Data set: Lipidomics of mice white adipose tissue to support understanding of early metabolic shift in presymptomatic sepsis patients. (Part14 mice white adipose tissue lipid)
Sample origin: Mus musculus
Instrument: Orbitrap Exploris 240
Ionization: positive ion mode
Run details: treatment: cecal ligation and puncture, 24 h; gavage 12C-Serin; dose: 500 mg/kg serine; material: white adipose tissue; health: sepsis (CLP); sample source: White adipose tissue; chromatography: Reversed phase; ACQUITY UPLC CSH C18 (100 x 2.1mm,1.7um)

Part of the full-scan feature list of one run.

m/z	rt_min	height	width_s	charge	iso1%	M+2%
415.037	4.19	2.4e5	5	-	-	-
593.158	4.20	5.4e5	6	-	-	-
822.147	4.21	1.3e6	4	1	78	69
762.181	4.21	4.6e5	14	-	-	-
934.640	4.21	3.9e5	3	1	62	-
955.569	4.21	2.5e5	3	-	-	-
778.916	4.21	2.3e5	26	-	-	-
642.211	4.22	1.9e6	5	1	55	43
538.447	4.22	2.8e5	4	-	-	-
378.316	4.23	6.6e5	5	1	29	-
852.230	4.27	6.8e5	6	-	-	-
667.177	4.28	1.4e6	5	-	-	-
744.261	4.28	6.5e5	5	1	59	47
853.231	4.28	6.3e5	5	1	76	41
730.245	4.29	1.6e6	4	1	65	50
685.187	4.29	1.5e6	4	1	64	52
758.276	4.29	1.0e6	4	1	78	52
668.177	4.29	1.0e6	4	1	68	26
723.143	4.29	6.2e5	4	1	64	54
505.087	4.29	5.9e5	4	1	41	38
707.169	4.29	5.8e5	4	1	64	42
521.117	4.29	2.6e5	5	1	52	39
538.182	4.32	2.5e5	5	1	45	30
598.148	4.34	2.2e5	6	1	47	40
326.342	4.36	2.1e5	4	-	-	-
818.242	4.38	5.1e5	7	1	82	59
726.532	4.39	6.9e5	5	1	55	21
670.468	4.39	4.9e5	5	1	54	-
822.147	4.40	1.7e6	5	1	75	61
714.250	4.40	5.2e5	5	-	-	-
850.179	4.40	3.8e5	5	1	63	59
503.887	4.41	1.5e6	5	2	68	-
1006.768	4.41	4.4e5	5	1	64	23
715.251	4.41	4.0e5	5	1	73	34
429.089	4.41	2.9e5	9	1	41	-
783.110	4.42	1.3e6	7	1	67	62
728.144	4.42	7.2e5	7	1	74	43
788.196	4.42	2.2e5	8	1	78	-
804.227	4.43	1.3e6	7	1	72	59
727.143	4.43	9.1e5	8	-	-	-
852.230	4.43	6.9e5	5	1	78	63
496.472	4.44	4.9e5	5	1	31	-
707.169	4.44	3.4e5	8	1	55	55
723.143	4.44	3.0e5	9	1	69	67
667.177	4.45	2.0e6	6	1	63	47
730.245	4.45	1.9e6	3	1	65	51
780.191	4.45	1.4e6	9	1	62	56
758.276	4.45	8.4e5	7	1	71	54
808.223	4.45	5.8e5	8	-	-	-
809.224	4.45	5.2e5	3	1	67	28
836.254	4.45	4.6e5	5	1	85	60
745.153	4.45	4.0e5	5	1	59	54
836.958	4.46	2.3e5	19	-	-	-
422.399	4.47	1.7e6	5	1	31	6
580.228	4.49	1.2e6	5	1	50	33
221.084	4.49	4.9e5	5	-	-	-
239.095	4.49	4.5e5	5	-	-	-
535.170	4.49	4.4e5	5	-	-	-
536.169	4.49	2.6e5	5	-	-	-
972.164	4.50	7.9e5	5	1	86	88
573.125	4.50	3.3e5	4	1	40	31
1028.227	4.50	2.7e5	9	1	80	81
926.249	4.50	2.3e5	5	-	-	-
424.333	4.51	1.2e6	5	1	29	-
423.326	4.52	4.8e5	5	-	-	-
431.068	4.52	3.4e5	5	1	39	22
857.615	4.54	1.1e6	5	1	59	20
505.086	4.54	3.0e5	7	-	-	-
806.507	4.54	2.8e5	4	1	65	-
219.174	4.54	2.4e5	4	-	-	-
843.603	4.55	1.4e6	5	1	55	19
823.604	4.55	6.5e5	5	1	63	-
842.579	4.55	3.8e5	5	-	-	-
828.566	4.55	2.8e5	4	-	-	-
282.905	4.55	2.4e5	55	-	-	-
751.619	4.56	2.7e6	5	1	51	12
376.313	4.56	2.6e6	5	2	50	-
714.249	4.56	3.6e5	4	1	63	43
837.200	4.57	3.8e5	5	1	70	68
412.306	4.57	3.4e5	6	-	-	-
297.082	4.58	1.0e6	5	1	26	19
355.070	4.58	8.9e5	5	1	37	19
633.092	4.58	6.1e5	4	1	44	32
389.397	4.58	3.6e5	15	-	-	-
281.052	4.58	3.2e5	5	-	-	-
482.405	4.58	2.7e5	53	-	-	-
797.930	4.58	2.6e5	7	-	-	-
299.062	4.60	1.5e6	5	1	20	13
654.210	4.60	9.7e5	4	1	59	36
836.200	4.60	4.0e5	5	-	-	-
626.180	4.60	3.1e5	5	1	56	-
373.081	4.60	3.0e5	4	-	-	-
202.078	4.61	2.8e6	6	1	13	-
203.086	4.61	5.0e5	5	-	-	-
512.416	4.61	2.3e5	53	-	-	-
468.389	4.61	2.2e5	53	-	-	-
242.121	4.61	2.1e5	53	-	-	-
778.209	4.63	2.6e5	5	1	71	59
806.242	4.63	2.5e5	9	-	-	-
658.439	4.64	4.2e5	4	-	-	-
807.244	4.64	2.1e5	5	-	-	-
490.232	4.65	3.7e5	5	1	43	21
743.174	4.66	3.7e5	7	-	-	-
744.175	4.66	2.9e5	5	1	71	-
640.514	4.69	2.6e5	8	1	39	-
580.228	4.74	1.0e6	3	-	-	-
248.059	4.78	1.4e6	5	-	-	-
503.107	4.79	2.7e6	5	-	-	-
285.010	4.79	2.6e6	4	-	-	-
519.138	4.79	2.4e6	5	-	-	-
225.043	4.79	2.1e6	5	-	-	-
792.245	4.79	1.9e6	6	-	-	-
360.029	4.79	1.8e6	6	-	-	-
761.211	4.79	1.6e6	4	-	-	-
430.090	4.79	1.5e6	6	-	-	-
223.064	4.80	2.3e6	6	-	-	-
297.082	4.80	2.1e6	6	-	-	-
447.117	4.80	1.5e6	8	-	-	-
268.978	4.81	2.1e6	5	-	-	-
791.248	4.82	2.3e6	6	-	-	-
822.278	4.82	2.2e6	6	-	-	-
703.214	4.86	1.4e6	18	-	-	-
751.619	4.87	2.5e6	6	1	51	-
376.314	4.88	1.6e6	5	2	44	-
914.195	4.88	5.1e5	4	1	64	-
629.195	4.88	5.0e5	20	-	-	-
528.411	4.88	2.2e5	5	-	-	-
573.126	4.89	6.2e5	5	-	-	-
912.197	4.89	5.2e5	4	-	-	-
613.164	4.89	4.4e5	14	-	-	-
432.280	4.89	2.2e5	75	-	-	-
628.195	4.90	6.6e5	55	-	-	-
913.197	4.90	5.3e5	5	-	-	-
575.125	4.90	2.7e5	4	-	-	-
580.228	4.90	2.5e5	4	-	-	-
615.499	4.92	3.7e5	7	1	48	-
800.580	4.92	3.4e5	6	1	51	-
655.491	4.93	2.4e5	5	1	42	-
745.154	4.96	2.1e6	5	-	-	-
666.531	4.96	1.1e6	10	1	52	12
804.226	4.96	6.5e5	6	1	74	59
788.196	4.96	4.0e5	4	1	60	-
671.487	4.96	3.1e5	5	1	60	-
820.238	4.96	3.1e5	9	1	67	-
304.300	4.96	2.5e5	76	-	-	-
746.154	4.97	1.8e6	5	1	70	38
783.110	4.97	1.2e6	5	1	71	65
730.244	4.97	2.6e5	8	1	58	56
764.089	4.97	2.1e5	3	-	-	-
645.476	4.98	1.3e6	6	2	87	-
430.653	4.98	6.4e5	5	3	58	-
836.199	5.00	2.6e6	6	1	76	63
802.162	5.00	3.0e5	5	1	62	-
752.547	5.01	2.2e5	4	1	63	-
503.107	5.03	8.9e5	5	1	48	29
519.139	5.04	1.8e6	5	1	47	32
624.255	5.04	3.0e5	5	1	56	49
686.181	5.04	2.2e5	7	1	60	51
865.233	5.06	2.2e5	13	-	-	-
656.190	5.09	3.3e5	5	1	54	41
818.239	5.10	5.2e5	5	1	75	72
912.197	5.11	4.1e5	6	1	90	77
804.554	5.11	3.7e5	8	1	56	-
596.223	5.11	3.5e5	24	-	-	-
822.146	5.13	5.2e5	5	1	73	57
864.232	5.13	2.5e5	13	-	-	-
972.164	5.14	5.7e5	9	1	93	79
566.213	5.14	5.1e5	5	1	57	34
675.544	5.14	4.6e5	6	1	42	13
429.373	5.15	2.5e5	5	1	36	-
700.253	5.16	2.7e5	6	1	60	-
595.137	5.17	6.2e5	5	1	53	39
684.455	5.19	3.2e5	5	1	47	14
611.365	5.19	2.1e5	5	-	-	-
535.170	5.20	8.0e5	6	-	-	-
552.197	5.20	5.5e5	6	1	46	25
536.170	5.20	4.7e5	6	-	-	-
537.169	5.21	2.9e5	6	1	38	-
926.249	5.23	8.2e5	6	1	85	84
778.538	5.23	4.1e5	7	1	46	-
672.454	5.23	2.3e5	15	1	43	-
645.476	5.26	3.8e5	6	2	75	-
678.507	5.26	2.5e5	8	1	53	-
800.580	5.26	2.3e5	8	1	48	-
652.551	5.26	2.2e5	6	1	54	-
669.155	5.30	1.5e6	5	1	63	53
714.214	5.30	5.3e5	3	1	66	55
707.112	5.31	2.5e5	5	1	63	60
780.554	5.32	1.8e6	6	1	49	15
1028.225	5.32	3.4e5	6	1	73	44
767.135	5.33	2.2e6	5	1	67	61
745.154	5.33	6.4e5	5	-	-	-
747.153	5.33	5.0e5	5	1	47	28
776.196	5.33	3.4e5	5	-	-	-
783.110	5.34	2.8e6	5	1	69	59
818.242	5.34	1.6e6	5	1	70	68
746.154	5.34	5.0e5	5	-	-	-
788.196	5.34	3.5e5	5	1	68	-
1036.255	5.34	3.3e5	6	1	85	81
1007.301	5.34	3.2e5	6	1	72	74
1027.228	5.34	2.9e5	5	-	-	-
1026.227	5.34	2.8e5	7	-	-	-
674.165	5.34	2.6e5	5	1	46	-
612.200	5.35	7.9e5	7	1	50	38
673.168	5.35	2.8e5	5	-	-	-
462.147	5.36	1.4e6	6	1	37	26
446.121	5.36	4.0e5	12	-	-	-
701.559	5.37	1.8e6	7	1	45	11
804.553	5.42	8.1e5	13	1	56	17
730.245	5.42	2.5e5	8	-	-	-
854.569	5.43	9.2e5	6	1	55	17
426.431	5.44	3.9e5	6	-	-	-
554.175	5.44	3.0e5	73	-	-	-
691.171	5.45	1.1e6	5	1	53	47
726.305	5.45	9.1e5	6	1	70	51
714.288	5.45	7.8e5	5	1	42	-
203.086	5.45	6.0e5	5	-	-	-
926.250	5.45	5.5e5	7	1	76	75
954.243	5.45	5.3e5	6	1	66	58
711.268	5.45	3.1e5	6	-	-	-
655.220	5.45	2.8e5	3	-	-	-
610.183	5.45	2.5e5	6	1	50	-
202.078	5.46	2.8e6	6	1	14	-
355.070	5.46	1.9e6	5	1	27	19
712.293	5.46	1.1e6	5	-	-	-
445.120	5.46	9.5e5	12	-	-	-
671.182	5.46	8.5e5	5	1	67	-
940.229	5.46	8.5e5	7	-	-	-
941.230	5.46	8.2e5	7	1	94	52
968.261	5.46	7.4e5	5	1	73	73
804.266	5.46	6.4e5	7	-	-	-
577.127	5.46	5.6e5	5	1	58	28
805.265	5.46	5.3e5	7	1	77	36
684.257	5.46	4.6e5	5	1	62	39
372.102	5.46	4.4e5	6	-	-	-
447.117	5.46	3.4e5	12	-	-	-
214.918	5.46	3.2e5	23	-	-	-
283.175	5.46	3.2e5	74	-	-	-
933.127	5.46	2.8e5	6	1	90	78
684.454	5.47	1.6e6	5	1	53	11
713.294	5.47	9.4e5	5	-	-	-
697.254	5.47	5.1e5	6	-	-	-
745.261	5.47	2.5e5	32	1	61	-
675.199	5.47	2.4e5	5	1	64	58
656.425	5.47	2.3e5	5	-	-	-
782.229	5.47	2.2e5	6	-	-	-
704.523	5.48	1.1e6	15	-	-	-
611.365	5.48	5.7e5	5	1	42	-
299.062	5.48	5.1e5	7	-	-	-
1000.268	5.49	3.0e5	6	1	96	77
419.314	5.49	3.0e5	8	2	52	-
716.229	5.50	1.6e6	5	-	-	-
717.230	5.50	1.2e6	5	1	71	37
837.621	5.50	6.8e5	6	1	55	24
383.331	5.51	2.3e5	6	1	37	-
1034.798	5.56	3.5e5	6	1	65	20
972.163	5.57	3.5e5	7	1	78	76
345.604	5.57	2.3e5	5	3	67	-
517.903	5.58	1.7e6	6	2	63	-
741.195	5.58	6.7e5	5	1	59	54
832.294	5.58	4.9e5	11	-	-	-
833.296	5.58	4.8e5	7	1	72	37
705.526	5.58	4.3e5	14	1	25	-
1028.226	5.58	2.3e5	7	1	81	74
790.212	5.59	2.5e6	7	1	74	62
804.227	5.59	1.2e6	5	1	73	57
818.241	5.59	1.0e6	5	1	74	64
754.538	5.59	9.6e5	7	1	52	16
783.110	5.59	8.6e5	5	1	68	64
767.135	5.59	8.6e5	5	1	69	57
745.154	5.59	6.0e5	5	1	73	64
788.269	5.67	5.9e5	6	1	71	56
927.252	5.67	3.3e5	7	1	93	-
941.229	5.68	1.8e6	6	1	91	55
612.200	5.70	9.1e5	7	1	56	42
968.260	5.71	1.5e6	6	1	86	75
954.243	5.71	5.5e5	7	1	96	76
933.127	5.71	4.6e5	6	1	80	79
877.160	5.71	3.6e5	6	1	70	70
917.147	5.71	3.0e5	5	1	88	85
940.228	5.73	2.3e6	6	-	-	-
945.226	5.73	2.5e5	6	-	-	-
831.573	5.75	6.8e5	14	1	28	-
754.564	5.76	5.8e5	5	1	60	-
698.499	5.76	5.1e5	5	1	33	-
730.227	5.77	2.3e5	5	-	-	-
741.195	5.78	4.4e5	5	-	-	-
714.214	5.79	2.1e6	6	1	62	48
202.078	5.79	1.5e6	12	1	14	-
300.145	5.79	4.0e5	77	-	-	-
669.156	5.79	4.0e5	9	-	-	-
707.112	5.79	3.2e5	7	1	45	43
671.156	5.79	3.1e5	6	-	-	-
203.086	5.79	2.9e5	12	-	-	-
670.157	5.79	2.8e5	9	-	-	-
758.223	5.79	2.6e5	13	-	-	-
822.147	5.79	2.5e5	5	-	-	-
824.146	5.79	2.1e5	5	-	-	-
476.306	5.79	2.1e5	28	-	-	-
830.569	5.80	1.3e6	14	-	-	-
864.231	5.80	7.9e5	6	1	82	63
802.163	5.80	4.5e5	4	1	70	34
728.231	5.80	4.0e5	7	1	71	-
762.507	5.80	2.8e5	5	1	56	-
780.553	5.81	2.6e6	13	1	52	-
801.161	5.81	5.0e5	6	-	-	-
857.129	5.81	2.6e5	5	1	82	82
878.248	5.81	2.3e5	5	1	87	94
762.544	5.82	3.8e5	8	1	46	-
468.389	5.82	2.3e5	76	-	-	-
525.380	5.84	2.7e5	7	-	-	-
933.127	5.88	6.7e5	7	1	83	81
782.564	5.88	5.6e5	11	1	52	-
910.218	5.88	2.3e5	9	1	84	-
954.244	5.89	1.1e6	6	1	90	81
918.146	5.89	4.0e5	6	1	93	65
788.269	5.89	3.9e5	6	1	70	59
877.160	5.89	3.6e5	7	1	75	75
917.149	5.89	3.6e5	7	-	-	-
787.065	5.89	2.8e5	8	2	87	-
525.046	5.89	2.4e5	9	-	-	-
647.144	5.91	4.7e5	5	1	58	56
371.101	5.92	2.8e6	7	1	30	19
668.263	5.92	4.2e5	5	1	51	-
689.560	5.92	3.7e5	7	1	44	-
445.120	5.93	9.2e5	7	1	35	27
517.902	5.93	6.3e5	7	2	78	-
355.070	5.93	4.9e5	7	1	30	22
804.265	5.93	4.5e5	5	1	71	-
832.294	5.93	4.3e5	6	1	80	47
741.195	5.93	3.4e5	6	-	-	-
742.196	5.93	3.0e5	6	1	56	31
1034.797	5.94	2.3e5	6	1	53	-
402.348	5.96	2.2e5	5	1	30	-
673.502	5.99	2.1e5	12	-	-	-
747.152	6.01	2.1e5	7	-	-	-
790.212	6.02	1.5e6	6	1	73	58
804.226	6.02	6.9e5	6	1	69	56
783.110	6.02	4.7e5	6	1	68	70
745.154	6.02	3.4e5	6	-	-	-
818.240	6.03	4.2e5	5	1	82	57
746.154	6.03	2.7e5	7	-	-	-
577.127	6.04	2.7e5	6	1	48	34
698.274	6.04	2.3e5	6	1	63	49
617.514	6.05	2.2e5	9	1	45	-
668.546	6.07	5.0e5	12	1	46	-
972.163	6.07	3.8e5	7	1	84	77
1028.226	6.07	2.3e5	10	1	82	78
764.559	6.08	3.6e5	7	-	-	-
730.245	6.12	4.0e5	3	1	73	-
707.211	6.12	2.1e5	3	-	-	-
725.142	6.13	5.0e5	4	-	-	-
744.260	6.13	4.6e5	17	-	-	-
512.415	6.13	2.2e5	76	-	-	-
579.105	6.13	2.2e5	3	-	-	-
595.136	6.14	2.2e6	5	1	61	34
723.143	6.14	8.9e5	4	-	-	-
788.522	6.14	3.2e5	4	-	-	-
896.297	6.17	1.8e6	8	1	63	-
901.260	6.19	7.9e5	4	-	-	-
864.265	6.20	2.8e6	8	-	-	-
212.566	6.20	1.9e6	7	-	-	-
225.043	6.20	1.7e6	7	-	-	-
876.264	6.20	1.6e6	3	-	-	-
212.816	6.20	1.4e6	7	-	-	-
213.065	6.20	1.3e6	7	-	-	-
212.810	6.20	1.1e6	3	-	-	-
865.268	6.21	2.5e6	4	1	70	39
268.978	6.21	2.4e6	7	-	-	-
857.202	6.21	2.3e6	7	1	59	-
445.120	6.21	2.2e6	10	-	-	-
285.009	6.21	2.0e6	6	-	-	-
429.089	6.21	1.7e6	7	-	-	-
227.022	6.21	1.6e6	5	-	-	-
446.120	6.21	1.4e6	6	-	-	-
212.559	6.21	1.2e6	7	-	-	-
281.051	6.21	1.2e6	8	-	-	-
835.230	6.21	1.1e6	7	1	76	-
902.264	6.21	9.8e5	5	-	-	-
213.059	6.21	9.1e5	5	-	-	-
227.453	6.21	8.3e5	7	-	-	-
213.315	6.21	7.8e5	6	-	-	-
297.083	6.21	7.4e5	5	-	-	-
308.026	6.23	1.3e6	7	-	-	-
223.064	6.23	1.3e6	5	-	-	-
876.178	6.23	9.8e5	8	-	-	-
850.421	6.25	1.8e6	3	-	-	-
357.067	6.25	1.1e6	7	-	-	-
566.250	6.27	8.4e5	3	-	-	-
738.543	6.28	9.3e5	6	1	51	-
520.139	6.28	5.7e5	5	-	-	-
564.251	6.29	1.6e6	6	-	-	-
565.252	6.29	1.0e6	5	-	-	-
582.473	6.30	1.9e6	6	1	43	-
609.189	6.30	6.9e5	6	1	51	50
521.137	6.30	4.0e5	6	-	-	-
721.500	6.30	2.6e5	6	-	-	-
438.379	6.31	2.7e5	19	-	-	-
780.230	6.31	2.6e5	22	-	-	-
447.118	6.31	2.1e5	4	-	-	-
